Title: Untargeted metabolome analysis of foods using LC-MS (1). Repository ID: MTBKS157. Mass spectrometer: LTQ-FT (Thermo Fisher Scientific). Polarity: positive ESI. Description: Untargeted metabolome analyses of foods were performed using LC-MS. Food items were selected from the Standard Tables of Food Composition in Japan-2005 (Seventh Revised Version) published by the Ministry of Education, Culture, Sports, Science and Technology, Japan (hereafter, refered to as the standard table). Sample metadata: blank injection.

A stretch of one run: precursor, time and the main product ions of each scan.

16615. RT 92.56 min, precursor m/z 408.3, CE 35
WEAK (0-10%): 172.9 185.3 189.4 224.0 263.1 281.3 303.1 323.4 357.0 378.5. MEDIUM (10-30%): 107.0 151.0 157.2 165.2 168.9 183.0 207.2 238.8 243.5 269.1 279.3 314.4 320.3 332.6 343.1 359.2 380.4 389.5 391.3. STRONG (30-70%): 265.3 285.2 287.1 296.6 341.4 372.6. VERY STRONG (70-100%): 390.6.

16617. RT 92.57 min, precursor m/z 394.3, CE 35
WEAK (0-10%): 341.0 358.4. MEDIUM (10-30%): 146.9 163.3 219.4 236.8 245.9 247.1 266.9 293.2 357.6. STRONG (30-70%): 213.3 348.7 376.4. VERY STRONG (70-100%): 377.2.

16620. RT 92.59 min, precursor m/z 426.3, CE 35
WEAK (0-10%): 372.0 382.5 383.2 384.9. MEDIUM (10-30%): 131.1 162.7 189.0 245.2 277.2 281.3 306.5 314.3 339.3 380.6 390.7 395.5 408.9. STRONG (30-70%): 225.2 237.1 271.2 336.2 354.6. VERY STRONG (70-100%): 389.9 408.1.

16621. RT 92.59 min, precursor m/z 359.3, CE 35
WEAK (0-10%): 247.2 265.3 323.3. STRONG (30-70%): 251.3. VERY STRONG (70-100%): 341.3.

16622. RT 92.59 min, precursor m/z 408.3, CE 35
WEAK (0-10%): 193.1 209.0 245.4 257.3 269.1 311.5 339.6 350.2 355.4 372.4 383.7 389.2. MEDIUM (10-30%): 121.1 129.1 147.2 183.4 197.1 237.4 267.2 307.2 325.2 327.1 328.5 348.5 359.2 373.2 378.9 408.2. STRONG (30-70%): 265.3 287.1 341.3 364.3 367.1 383.0 391.1. VERY STRONG (70-100%): 390.3.

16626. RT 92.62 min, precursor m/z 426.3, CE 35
WEAK (0-10%): 146.9 191.3 211.3 223.2 263.5 336.7 338.5 359.2 364.2 390.9. MEDIUM (10-30%): 184.0 197.2 200.8 205.2 271.2 280.5 308.2 367.3 372.9 377.3 385.2. STRONG (30-70%): 281.4 284.3 301.8 334.4 339.5 354.3 362.9 370.0 380.3 390.1 408.0. VERY STRONG (70-100%): 357.3 409.0.

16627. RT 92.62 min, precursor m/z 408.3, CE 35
WEAK (0-10%): 143.1 185.1 198.8 217.3 225.5 237.1 239.1 263.6 267.3 278.0 280.5 319.2 354.3 391.3 406.2. MEDIUM (10-30%): 172.9 183.0 205.3 227.3 259.2 265.2 266.5 281.3 293.1 320.2 325.2 346.5 355.5 357.3 359.0 362.8 373.2 388.0 395.0. STRONG (30-70%): 389.6. VERY STRONG (70-100%): 390.5.

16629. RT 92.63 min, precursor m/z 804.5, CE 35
WEAK (0-10%): 313.0 340.6 373.6 401.5 417.1 637.2 639.6 683.3 686.6 712.0 786.6. VERY STRONG (70-100%): 787.4.

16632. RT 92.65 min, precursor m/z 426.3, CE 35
WEAK (0-10%): 177.0 207.0 349.6. MEDIUM (10-30%): 212.3 223.1 254.3 263.0 309.0 336.2 356.3 373.0 376.9 396.0 409.3. STRONG (30-70%): 299.0 339.5 352.2 391.0 394.7. VERY STRONG (70-100%): 408.3.

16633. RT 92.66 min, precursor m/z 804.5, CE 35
WEAK (0-10%): 268.9 353.4 383.0 593.5. MEDIUM (10-30%): 245.2 415.1 460.8 478.1 577.1 743.1. STRONG (30-70%): 683.6. VERY STRONG (70-100%): 787.6.

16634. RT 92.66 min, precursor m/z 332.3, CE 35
MEDIUM (10-30%): 120.8 135.0 156.4 169.1 227.1 314.9 317.5. STRONG (30-70%): 219.8 225.9 301.3. VERY STRONG (70-100%): 268.9 314.1.

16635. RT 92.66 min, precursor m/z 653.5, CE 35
WEAK (0-10%): 218.8 319.1 357.4 365.1 369.5 379.4 389.4 419.4 425.5 436.3 515.5. MEDIUM (10-30%): 406.9 549.2. VERY STRONG (70-100%): 635.6.

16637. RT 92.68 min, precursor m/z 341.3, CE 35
WEAK (0-10%): 130.9 168.9 173.1 203.0 247.1 287.4 312.9 313.7. VERY STRONG (70-100%): 323.3.

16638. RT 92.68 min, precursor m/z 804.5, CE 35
WEAK (0-10%): 224.9 329.0 343.8 416.9 486.5 637.3 700.5 725.2 753.0. MEDIUM (10-30%): 373.5 447.3 683.3. VERY STRONG (70-100%): 787.4.

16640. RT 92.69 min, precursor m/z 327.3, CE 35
WEAK (0-10%): 200.0 214.0 250.2 282.2 292.3 311.1. MEDIUM (10-30%): 279.2. STRONG (30-70%): 297.1. VERY STRONG (70-100%): 310.2.

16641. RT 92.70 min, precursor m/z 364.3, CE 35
MEDIUM (10-30%): 123.1 183.1 289.0. STRONG (30-70%): 113.7 333.0 346.2 347.1. VERY STRONG (70-100%): 295.1 314.1 329.0.

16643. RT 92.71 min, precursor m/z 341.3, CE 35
WEAK (0-10%): 135.1 169.1 211.1 245.1 247.3 299.7 305.2. VERY STRONG (70-100%): 323.3.

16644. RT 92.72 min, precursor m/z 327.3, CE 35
WEAK (0-10%): 214.3 228.2 250.2 268.2 282.3 296.6 300.3 311.2. MEDIUM (10-30%): 279.3 297.2. VERY STRONG (70-100%): 310.2.

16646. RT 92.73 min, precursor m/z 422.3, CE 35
MEDIUM (10-30%): 139.1 153.0 183.0 187.2 195.1 219.0 223.3 285.1 295.5 299.5 311.2 337.2 341.7 357.3 363.4 367.9 373.7 379.0. STRONG (30-70%): 173.2 201.0 203.3 245.4 257.4 265.2 279.0 327.0 355.4 373.1 375.9 378.1 381.1 395.7 404.6. VERY STRONG (70-100%): 386.8 391.2 403.9.

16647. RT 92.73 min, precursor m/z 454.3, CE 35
WEAK (0-10%): 155.1 175.1 179.0 191.2 197.0 210.1 241.1 272.1 285.2 297.1 299.4 315.2 316.4 340.2 365.0 370.2 376.5 379.5 380.5 381.2 383.5 387.2 398.1 399.4 404.8 406.7 422.4 435.7. MEDIUM (10-30%): 189.6 199.1 227.2 331.6 408.8 437.5. STRONG (30-70%): 436.3. VERY STRONG (70-100%): 363.9.

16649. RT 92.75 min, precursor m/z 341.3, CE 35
WEAK (0-10%): 173.1 210.8 247.3 305.3. VERY STRONG (70-100%): 323.4.

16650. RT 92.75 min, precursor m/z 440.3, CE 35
WEAK (0-10%): 152.5 183.2 186.8 217.2 232.8 244.9 263.3 279.3 323.8 327.0 339.3 346.4 367.8 373.3 375.0 398.9 403.7. MEDIUM (10-30%): 140.9 161.0 175.0 189.2 205.2 209.1 211.5 212.9 281.5 325.4 328.1 347.8 353.1 357.5 363.1 399.5 423.5. STRONG (30-70%): 405.3. VERY STRONG (70-100%): 422.4.

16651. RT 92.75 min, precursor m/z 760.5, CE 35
WEAK (0-10%): 221.0 225.1 318.0 355.3 357.0 476.2 480.5 595.5 605.3 624.8 637.2 639.4 684.4 695.9 716.1. MEDIUM (10-30%): 655.3. VERY STRONG (70-100%): 743.3.

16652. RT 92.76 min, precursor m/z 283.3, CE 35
WEAK (0-10%): 95.2 96.8 101.0 106.8 109.0 114.9 121.0 123.0 139.2 149.0 150.9 163.1 165.1 169.0 177.1 181.1 183.0 191.0 195.2 199.3 207.3 211.3 223.0 239.2 242.2 264.6. MEDIUM (10-30%): 135.0 225.0. STRONG (30-70%): 247.2. VERY STRONG (70-100%): 265.2.

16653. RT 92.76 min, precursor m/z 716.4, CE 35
WEAK (0-10%): 206.0 239.0 416.0 431.3 444.7 533.6 595.2 697.5. MEDIUM (10-30%): 416.9. VERY STRONG (70-100%): 699.4.

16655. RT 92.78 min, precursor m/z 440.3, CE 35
WEAK (0-10%): 131.1 223.1 241.1 247.1 277.3 287.3 330.1 352.2 357.2 374.5 382.3 396.1 397.2 405.0 409.4 410.2 440.0. MEDIUM (10-30%): 197.1 204.8 225.2 243.0 267.5 281.2 295.3 310.3 326.3 339.4 353.4 362.2 370.2 385.3 399.5 404.3. STRONG (30-70%): 421.6 423.4. VERY STRONG (70-100%): 422.3.

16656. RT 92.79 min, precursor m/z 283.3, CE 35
WEAK (0-10%): 100.9 106.9 109.0 110.9 115.1 121.0 123.0 135.1 136.9 139.2 141.0 149.1 152.8 157.1 165.1 167.0 169.0 177.0 191.1 199.1 207.2 221.1 242.1. MEDIUM (10-30%): 225.1. STRONG (30-70%): 247.2. VERY STRONG (70-100%): 265.2.

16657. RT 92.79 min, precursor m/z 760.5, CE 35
WEAK (0-10%): 267.2 427.3 527.3 548.3 594.9 744.0. MEDIUM (10-30%): 445.1 489.7 492.2 507.3 593.4 654.8. STRONG (30-70%): 639.4. VERY STRONG (70-100%): 742.7 743.4.

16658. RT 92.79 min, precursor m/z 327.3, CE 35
WEAK (0-10%): 228.2 250.3 282.2 292.0 311.3. MEDIUM (10-30%): 279.1 297.1. VERY STRONG (70-100%): 310.2.

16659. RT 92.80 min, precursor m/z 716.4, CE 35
WEAK (0-10%): 225.4 373.3 417.4 463.3 507.3 560.4 564.3 571.4 611.3 654.9 655.6. VERY STRONG (70-100%): 699.3.

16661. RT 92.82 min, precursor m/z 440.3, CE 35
WEAK (0-10%): 351.5 405.2 409.0 409.9. MEDIUM (10-30%): 119.2 157.0 259.1 318.1 339.2 423.4. STRONG (30-70%): 386.7 399.3. VERY STRONG (70-100%): 421.8.

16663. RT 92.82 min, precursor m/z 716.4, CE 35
WEAK (0-10%): 373.2 400.8 505.0 570.6 595.4 611.4 655.4 679.5 685.5. VERY STRONG (70-100%): 699.3.

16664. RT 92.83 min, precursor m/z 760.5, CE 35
WEAK (0-10%): 249.0 311.2 323.3 416.9 429.3 461.0 463.4 656.3 724.4. MEDIUM (10-30%): 369.2 639.2 742.8. VERY STRONG (70-100%): 743.4.

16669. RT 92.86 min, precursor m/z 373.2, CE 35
WEAK (0-10%): 147.3 161.1 213.0 217.1 233.5 259.3 265.1 273.1 285.0 337.0. MEDIUM (10-30%): 279.2 281.3. VERY STRONG (70-100%): 355.2.

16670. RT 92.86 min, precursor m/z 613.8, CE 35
WEAK (0-10%): 254.9 314.1 358.4 518.1 552.2. MEDIUM (10-30%): 201.1 237.3 381.3 385.3 413.5 472.6 490.7 508.4 520.2 530.8 533.8 536.5 563.4 595.1. STRONG (30-70%): 491.3 510.2. VERY STRONG (70-100%): 596.4.

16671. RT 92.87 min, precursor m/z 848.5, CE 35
WEAK (0-10%): 395.1 523.3 743.3. MEDIUM (10-30%): 445.5 642.8 681.4 830.2. STRONG (30-70%): 547.4. VERY STRONG (70-100%): 831.4.

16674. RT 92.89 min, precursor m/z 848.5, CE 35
WEAK (0-10%): 394.4 485.1 505.2 527.2 699.4. MEDIUM (10-30%): 265.2 357.4 417.1 446.9 460.1 489.1 715.4 753.8 782.9 831.9. STRONG (30-70%): 727.3. VERY STRONG (70-100%): 831.3.

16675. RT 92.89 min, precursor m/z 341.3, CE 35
WEAK (0-10%): 247.1. VERY STRONG (70-100%): 325.3.

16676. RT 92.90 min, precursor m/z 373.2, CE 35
WEAK (0-10%): 119.0 132.9 144.9 147.4 161.1 173.3 175.0 183.1 217.3 233.1 243.2 251.0 263.2 269.2 284.9 299.3 303.0 319.7 332.0 337.2 338.9 341.0 349.4 356.3. MEDIUM (10-30%): 265.2 273.4 279.4 345.1. STRONG (30-70%): 281.1. VERY STRONG (70-100%): 355.1.

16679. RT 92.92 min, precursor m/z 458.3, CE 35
MEDIUM (10-30%): 228.3 292.9 416.7. STRONG (30-70%): 298.9 354.5 398.3 439.8 441.2. VERY STRONG (70-100%): 207.4 283.5 408.8.
